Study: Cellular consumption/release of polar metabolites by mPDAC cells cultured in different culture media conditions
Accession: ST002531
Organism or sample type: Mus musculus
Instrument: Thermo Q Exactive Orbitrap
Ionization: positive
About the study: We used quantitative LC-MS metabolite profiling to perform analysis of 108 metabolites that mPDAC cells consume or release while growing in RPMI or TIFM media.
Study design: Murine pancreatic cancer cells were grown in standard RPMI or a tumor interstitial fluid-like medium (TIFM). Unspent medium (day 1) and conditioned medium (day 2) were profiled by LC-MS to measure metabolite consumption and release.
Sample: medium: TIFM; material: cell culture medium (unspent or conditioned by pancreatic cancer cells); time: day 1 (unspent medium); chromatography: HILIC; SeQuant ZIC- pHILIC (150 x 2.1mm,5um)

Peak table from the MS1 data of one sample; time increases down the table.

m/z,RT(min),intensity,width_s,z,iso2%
236.073,8.16,2.6e5,16,-,-
338.191,8.16,2.2e5,8,-,-
603.162,8.16,2.1e5,9,-,-
140.069,8.16,1.9e5,12,-,-
674.290,8.16,1.9e5,8,-,-
227.133,8.16,1.4e5,9,-,-
164.092,8.16,1.2e5,18,-,-
245.196,8.16,1.1e5,14,-,-
280.093,8.16,1.1e5,13,-,-
102.128,8.16,9.1e4,9,-,-
139.098,8.18,8.7e5,12,-,-
122.072,8.18,7.5e5,11,-,-
667.303,8.18,5.3e5,8,-,-
347.151,8.18,4.7e5,12,-,-
343.147,8.18,3.4e5,11,-,-
337.161,8.18,3.4e5,13,-,-
305.154,8.18,3.1e5,11,-,-
503.243,8.18,2.9e5,8,-,-
360.124,8.18,2.7e5,9,-,-
164.101,8.18,2.6e5,14,-,-
170.093,8.18,2.4e5,15,-,-
119.050,8.18,2.3e5,11,-,-
195.122,8.18,2.2e5,91,-,-
342.195,8.18,2.0e5,11,-,-
555.237,8.18,1.9e5,9,-,-
391.163,8.18,1.8e5,12,-,-
508.222,8.18,1.7e5,6,-,-
337.148,8.18,1.6e5,12,-,-
532.200,8.18,1.6e5,8,-,-
181.109,8.18,1.4e5,9,-,-
159.489,8.18,1.3e5,11,-,-
285.049,8.18,1.2e5,12,-,-
177.116,8.18,8.9e4,8,-,-
162.077,8.18,8.3e4,12,-,-
84.064,8.18,6.4e4,7,-,-
98.805,8.18,5.9e4,7,-,-
191.112,8.20,9.3e5,20,-,-
140.082,8.20,4.6e5,14,-,-
216.067,8.20,2.1e5,16,-,-
193.095,8.20,2.1e5,13,-,-
